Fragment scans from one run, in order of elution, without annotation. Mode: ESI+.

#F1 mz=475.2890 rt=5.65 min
133.092 15
147.120 12
167.041 12
184.073 14
214.985 8
218.056 11
251.046 72
295.791 9
296.989 9
305.065 20
307.111 84
308.808 10
308.980 18
322.170 19
324.813 14
327.208 8
353.090 10
363.147 11
363.178 100
363.336 18
364.171 52
368.801 11
369.949 9
387.218 16
392.203 11
393.098 10
393.949 9
396.803 11
397.171 19
405.116 16
431.134 11
432.133 9
433.210 9
457.402 16

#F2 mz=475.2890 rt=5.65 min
63.089 17
89.058 12
133.108 33
143.083 12
196.981 15
251.050 35
295.111 11
295.849 13
307.111 75
307.173 17
317.308 14
325.087 13
327.679 26
333.279 14
334.171 13
337.276 14
347.707 10
363.174 100
363.189 39
363.994 10
364.163 37
367.026 21
375.107 21
377.976 12
386.099 14
390.197 13
392.207 13
397.170 21
398.088 11
410.151 16
432.133 10
433.206 42
434.197 14
449.236 11
459.303 10

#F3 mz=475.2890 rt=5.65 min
86.099 13
89.058 10
107.091 14
139.015 9
147.062 9
194.057 9
246.855 10
251.046 34
252.829 10
257.200 17
263.235 8
272.786 9
278.790 11
289.956 11
297.017 13
305.073 21
307.111 61
308.112 26
321.871 9
334.950 10
335.821 18
337.277 15
349.097 13
356.006 24
363.173 100
364.183 19
397.162 24
419.251 9
430.133 10
431.125 20
434.016 11
434.235 9
436.391 10
446.058 19
473.143 9
475.284 14

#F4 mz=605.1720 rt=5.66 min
61.935 19
64.965 24
170.796 21
171.020 34
176.942 25
178.845 28
186.219 18
221.790 23
263.239 22
309.095 69
332.134 21
400.058 18
403.753 18
406.699 20
425.067 29
443.126 17
446.951 19
457.110 28
483.480 17
495.247 50
496.192 39
496.280 48
549.068 17
551.331 100
552.334 44
571.323 21
603.543 23

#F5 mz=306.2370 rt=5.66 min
102.096 14
118.870 17
136.892 48
149.021 41
155.071 13
156.887 26
156.894 18
184.877 20
184.888 100
185.894 18
193.050 46
205.931 13
213.241 22
219.855 26
223.101 15
223.981 28
225.997 14
229.201 19
236.206 14
240.819 16
264.859 23
265.081 16
266.105 12
268.082 12
268.914 12
280.199 18

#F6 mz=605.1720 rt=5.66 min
57.068 36
117.054 38
128.148 49
140.032 55
161.125 45
172.116 100
222.196 27
230.953 42
263.230 71
265.080 25
266.259 33
309.297 37
383.145 34
387.069 52
402.075 29
429.144 29
439.201 36
442.230 27
447.013 31
478.984 33
495.103 30
495.261 66
501.148 33
502.308 55
510.661 27
531.828 30
546.279 35
549.060 60
549.101 73
551.325 52
552.187 30
552.355 31
577.731 80
592.100 42
603.522 34
603.544 42

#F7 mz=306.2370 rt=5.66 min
67.056 6
149.021 20
156.880 8
156.889 37
182.033 18
182.844 16
184.888 100
190.170 8
193.038 9
193.053 37
197.094 7
204.027 8
212.006 7
213.054 8
219.860 13
221.160 12
222.186 8
223.882 7
237.995 8
242.275 7
251.048 6
251.065 7
265.069 38
265.105 6
266.997 9
291.263 6
292.309 9
300.110 7

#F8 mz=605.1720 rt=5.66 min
89.061 51
116.055 34
128.137 99
145.060 98
172.112 85
172.122 31
237.081 40
263.234 31
265.075 51
309.084 45
313.273 31
328.697 48
330.172 31
343.363 35
365.315 33
399.069 56
404.992 31
419.085 99
421.132 30
429.116 48
429.145 32
460.130 30
465.566 46
488.161 32
490.283 36
493.031 46
495.260 47
524.068 38
524.271 34
543.089 100
549.073 99
552.330 33
575.337 45
594.547 34
603.321 33
603.534 67

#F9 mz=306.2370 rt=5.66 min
67.055 12
73.030 14
116.024 13
133.981 10
134.068 11
137.093 15
149.025 41
156.890 16
172.120 41
173.094 19
180.072 10
184.886 100
193.053 93
197.932 16
208.166 21
221.046 11
223.008 13
223.870 39
224.893 11
224.961 25
227.031 11
264.103 13
265.027 16
265.067 62
265.231 38
266.015 11
266.078 15
267.000 31
267.034 14
287.125 15
292.098 12

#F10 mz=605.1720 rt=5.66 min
133.069 18
133.087 14
135.119 17
147.085 35
172.115 72
204.084 22
288.807 12
309.090 47
316.997 12
327.151 20
355.262 17
391.171 13
423.166 17
428.995 12
434.033 13
439.194 14
444.216 12
473.165 12
491.368 22
493.306 40
495.263 100
501.128 20
519.081 13
524.056 16
549.065 36
549.095 37
551.082 20
551.314 31
551.352 17
598.800 12

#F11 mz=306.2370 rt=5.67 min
93.979 16
149.024 28
156.898 89
157.894 21
158.890 25
180.923 23
181.012 44
184.042 17
184.079 15
184.885 100
193.045 95
213.043 14
215.022 20
223.883 14
240.099 23
250.099 41
251.041 35
251.127 18
252.042 21
260.048 13
264.090 14
264.235 14
265.002 20
265.072 33
266.085 31
268.094 27
268.114 19
291.027 14
292.145 21

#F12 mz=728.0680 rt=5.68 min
133.099 7
184.073 100
185.005 6
203.241 14
289.249 6
309.718 7
334.161 20
334.175 8
335.159 23
335.176 25
337.136 7
337.176 10
338.139 12
345.217 6
390.223 6
402.092 8
406.425 6
471.157 6
473.174 10
502.311 9
502.330 24
503.331 21
547.176 10
552.316 7
575.508 31
576.506 6
583.387 6
589.516 9
590.513 6
599.499 15
600.481 7
600.514 8
629.962 6
659.238 14
681.209 7
689.362 8

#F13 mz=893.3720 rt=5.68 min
81.071 17
85.068 25
154.121 48
165.127 16
203.179 15
205.163 21
241.194 39
259.030 21
259.240 43
365.096 16
407.326 23
428.075 16
491.367 34
503.340 18
523.284 100
541.145 19
570.180 28
586.164 17
596.479 26
599.265 21
599.502 31
601.492 22
611.475 18
613.479 74
614.456 34
614.485 18
686.469 37
750.632 45
780.642 19
782.586 17
850.269 57
878.695 18
886.927 16
889.187 39
891.117 18
891.274 20

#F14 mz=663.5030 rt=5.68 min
91.058 9
124.086 8
139.115 8
155.071 6
161.047 11
180.993 6
189.165 8
265.069 5
313.265 8
313.286 5
335.168 11
337.276 8
387.199 8
400.915 8
409.208 5
443.135 7
473.015 10
478.345 16
490.266 5
495.296 5
503.725 6
547.063 8
551.296 7
551.331 35
552.319 8
552.343 10
565.372 5
577.555 5
599.495 6
607.388 100
608.359 6
608.402 37
616.236 12
646.204 7
646.269 6
646.607 6

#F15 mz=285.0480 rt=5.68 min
125.024 79
128.086 34
129.985 35
131.972 32
141.965 44
147.115 65
161.059 34
173.132 71
173.859 50
176.083 85
184.862 53
188.905 47
190.867 45
198.896 50
202.852 31
204.980 44
212.926 100
213.891 98
214.883 70
215.091 48
215.900 31
216.069 31
217.861 66
220.053 35
226.210 32
235.993 32
241.200 35
242.881 34
244.880 47
245.028 53
247.098 89
257.089 69
261.057 56
269.152 45
269.193 39
279.080 31

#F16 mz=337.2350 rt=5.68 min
79.054 39
81.075 59
86.107 32
93.074 35
95.085 100
109.100 31
110.101 39
119.088 36
121.100 89
135.119 77
149.126 43
163.149 45
165.150 42
170.994 38
175.150 31
193.034 84
213.866 36
214.004 44
217.878 35
225.041 56
236.167 34
238.894 40
239.059 62
245.224 44
254.194 37
257.035 35
257.084 73
263.235 67
272.204 36
283.272 81
295.151 48
299.016 35
299.166 48
321.319 40
322.278 35
337.232 56

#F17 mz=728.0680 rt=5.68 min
81.072 11
86.097 14
113.092 7
184.073 100
201.024 6
241.110 6
257.042 9
287.134 7
299.232 11
330.185 9
333.148 7
334.166 12
335.160 15
335.181 18
336.154 7
336.176 9
355.293 12
380.198 9
381.032 7
389.143 11
443.227 6
443.262 9
471.343 8
499.267 13
502.328 59
503.331 18
504.329 7
509.538 6
552.524 6
557.097 8
575.508 17
589.533 7
617.792 8
666.180 6
674.474 14
686.445 7

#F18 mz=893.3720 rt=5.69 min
184.078 36
192.137 36
217.111 37
220.135 36
277.211 71
306.033 54
326.133 41
331.172 40
376.978 52
377.185 37
442.530 53
450.655 74
462.409 62
529.693 43
534.794 41
539.449 39
543.477 37
553.301 43
555.439 40
575.161 58
578.938 54
582.116 59
597.472 39
599.494 100
600.509 61
601.521 41
607.727 39
611.446 46
612.461 84
613.461 68
613.485 55
613.512 36
649.134 52
779.621 39
848.434 68
887.783 48

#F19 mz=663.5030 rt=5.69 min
95.083 9
124.082 16
125.095 15
184.077 14
217.090 34
267.069 18
297.055 23
313.209 14
334.164 15
335.173 14
337.276 15
351.137 9
362.189 9
367.199 9
369.321 14
384.384 15
389.359 15
427.265 12
429.127 21
439.180 11
457.405 14
482.255 11
504.326 10
504.348 10
521.455 11
551.316 100
551.570 12
552.326 40
553.322 13
577.521 18
584.363 9
607.392 54
608.365 11
608.398 58
609.401 11
625.229 10

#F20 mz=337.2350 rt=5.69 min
81.069 35
83.086 74
93.067 79
96.090 28
97.104 51
98.064 40
107.079 33
115.964 37
121.102 35
123.123 44
131.092 51
135.118 50
141.020 28
150.143 30
154.998 28
156.982 100
161.129 30
170.993 66
175.148 36
197.007 35
213.879 33
215.033 37
215.893 60
217.081 33
217.865 29
219.854 74
221.895 30
230.862 37
254.862 35
258.938 31
261.224 62
263.239 79
279.096 72
319.264 50
337.232 34

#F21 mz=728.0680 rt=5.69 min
86.095 12
116.071 8
124.998 13
184.073 100
185.074 9
242.052 8
290.056 9
303.216 8
308.020 10
332.187 8
335.165 72
336.170 10
337.161 17
410.177 16
415.186 8
425.336 10
436.452 10
443.264 15
453.163 17
473.346 12
485.950 8
502.310 17
502.335 50
503.336 20
504.323 13
575.498 19
575.522 18
576.628 18
599.511 46
600.499 11
602.505 12
651.123 9
659.238 10
685.434 14
686.442 14
713.581 17

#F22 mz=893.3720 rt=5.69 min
105.104 44
119.084 41
202.079 37
204.029 41
218.113 37
219.050 34
272.235 52
276.216 44
277.215 52
290.257 52
311.109 34
332.168 36
335.270 45
349.142 34
385.338 54
386.360 37
411.459 34
439.276 43
463.436 80
508.125 34
531.315 34
551.101 38
553.300 100
573.493 39
599.501 96
601.533 36
602.613 85
614.507 55
619.530 47
635.430 49
668.240 75
697.433 43
779.626 39
804.544 68
804.698 36
830.421 74

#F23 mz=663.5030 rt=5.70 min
153.026 7
177.057 16
199.020 11
225.043 17
257.070 18
278.093 21
293.071 14
330.170 14
335.021 14
335.165 13
337.186 9
337.275 19
341.730 11
355.207 8
355.240 15
378.166 14
383.234 12
387.202 9
407.192 7
407.261 8
411.210 7
427.266 7
439.200 6
474.137 14
501.132 7
503.323 8
514.178 7
522.441 13
551.322 55
551.350 24
552.316 31
574.308 11
577.516 10
607.391 100
608.390 66
645.222 9

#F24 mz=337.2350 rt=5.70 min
67.052 38
80.052 62
91.053 31
91.062 35
95.086 75
97.100 51
108.147 60
110.100 30
119.087 50
120.873 28
131.086 32
169.017 28
173.003 32
177.153 37
184.864 30
192.010 35
193.053 39
197.021 33
202.177 32
206.033 28
215.045 32
215.874 32
215.893 62
223.102 27
227.038 32
230.868 37
245.225 100
247.243 35
263.233 44
265.251 77
298.114 36
299.105 28
300.065 41
321.318 32

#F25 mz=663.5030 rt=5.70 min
161.111 10
184.073 25
193.046 20
205.002 35
207.181 9
238.106 41
277.221 14
279.089 13
306.017 21
309.081 13
335.170 22
337.276 14
339.189 13
339.283 9
339.342 9
355.236 20
374.257 10
381.262 11
385.181 9
387.203 15
402.255 9
427.253 11
438.925 13
457.123 10
496.283 35
501.138 12
512.680 25
529.063 18
551.325 57
552.331 41
578.475 13
578.518 9
607.394 100
608.390 38
609.393 23
645.494 12

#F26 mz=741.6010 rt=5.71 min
337.275 2
599.505 100
600.508 59
601.512 14
602.512 2

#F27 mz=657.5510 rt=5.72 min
139.035 12
245.127 11
288.045 16
319.083 24
319.196 28
319.216 55
319.238 48
330.004 12
336.166 14
337.267 32
339.090 11
361.273 12
371.189 19
375.256 100
376.205 19
388.363 22
402.945 14
404.669 13
413.211 13
469.120 16
497.020 14
507.882 20
509.463 19
514.367 13
541.871 16
543.089 29
546.220 19
577.211 19
585.437 72
599.483 15
603.469 41
618.425 23
640.693 13
642.307 12
655.498 12
655.880 15

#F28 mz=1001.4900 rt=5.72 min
238.107 40
264.241 29
270.044 51
281.084 27
282.986 40
337.179 27
337.280 29
385.038 28
425.364 56
433.227 25
577.518 61
599.497 58
600.502 87
600.525 27
639.623 64
650.003 43
664.202 26
677.238 36
691.747 100
702.114 26
713.031 32
713.209 40
727.826 44
763.285 26
766.169 27
780.212 35
803.275 30
816.789 43
850.271 39
873.585 29
896.827 66
928.432 30
955.318 91
955.353 32
956.348 32
983.450 31

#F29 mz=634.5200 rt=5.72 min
89.056 8
109.104 9
111.115 11
118.057 8
133.100 9
138.023 10
147.114 11
149.128 9
236.020 14
239.071 15
241.051 8
247.173 20
278.061 21
288.029 8
293.031 9
305.159 9
309.101 10
311.097 11
331.170 8
337.272 100
339.286 38
340.295 8
353.273 12
371.018 8
379.282 9
409.232 19
446.233 10
474.386 13
498.940 9
513.234 9
563.471 10
599.478 15
599.515 19
600.503 23
617.504 19
618.507 21

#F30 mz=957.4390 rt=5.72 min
123.116 31
181.045 82
184.068 34
193.050 22
231.985 53
266.851 27
291.060 100
311.104 20
326.028 44
337.274 32
354.172 25
372.982 23
409.121 21
455.143 21
468.420 47
471.935 20
474.914 33
478.143 48
502.345 58
503.332 30
561.225 21
576.266 23
595.474 21
599.492 52
599.513 74
600.519 36
664.960 31
669.183 86
671.154 24
672.473 25
699.650 39
713.204 37
793.438 21
865.491 29
911.276 90
923.167 29

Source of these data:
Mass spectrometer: Xevo TQ MS
Study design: Pure cultures of the hyperparasitic fungus Lecanicillium psalliotae were grown on different solid substrates (oats, brown rice, white rice, coffee) to compare their metabolite profiles. Runs include blanks and a pooled QC.
Run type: blank
Project: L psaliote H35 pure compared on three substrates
